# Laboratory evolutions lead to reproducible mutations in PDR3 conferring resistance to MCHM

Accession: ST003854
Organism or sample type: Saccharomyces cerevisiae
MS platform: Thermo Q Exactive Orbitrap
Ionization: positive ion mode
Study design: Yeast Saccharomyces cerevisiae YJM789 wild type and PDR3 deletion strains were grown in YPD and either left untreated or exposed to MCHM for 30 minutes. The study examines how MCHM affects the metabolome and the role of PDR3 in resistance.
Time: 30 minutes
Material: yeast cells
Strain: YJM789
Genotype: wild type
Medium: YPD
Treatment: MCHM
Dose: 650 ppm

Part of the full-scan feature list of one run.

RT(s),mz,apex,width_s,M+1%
6,289.238,5.3e4,4,-
7,373.220,6.6e4,4,-
7,469.424,6.4e4,5,-
8,275.278,7.3e4,6,-
10,708.512,8.7e5,3,49
10,680.481,5.4e5,2,-
10,663.454,3.9e5,3,-
11,226.180,2.6e6,5,-
11,421.317,2.4e6,3,-
11,415.212,2.1e6,2,25
11,244.191,1.1e6,4,-
11,296.243,1.1e6,4,-
11,193.143,7.1e5,5,-
11,496.421,4.4e5,3,-
11,198.186,3.9e5,2,-
11,540.447,3.3e5,5,-
11,311.185,1.9e5,2,-
12,437.193,9.1e5,3,-
12,586.380,4.7e5,2,-
12,498.328,4.6e5,4,-
12,453.168,3.9e5,14,-
12,542.354,3.8e5,4,-
12,298.186,3.1e5,6,-
12,410.275,2.8e5,6,-
12,454.302,2.7e5,5,-
13,197.129,2.9e6,2,-
13,167.082,2.8e6,2,-
13,153.102,2.8e6,2,-
13,165.112,2.7e6,2,-
13,166.087,2.3e6,2,-
13,123.092,1.2e6,3,-
13,121.065,1.1e6,2,-
13,173.071,1.1e6,2,-
13,167.118,9.8e5,2,-
13,120.081,8.9e5,2,-
13,209.129,8.7e5,2,-
13,212.148,8.4e5,3,-
13,270.191,8.1e5,4,-
13,204.123,8.0e5,2,-
13,240.144,7.8e5,5,-
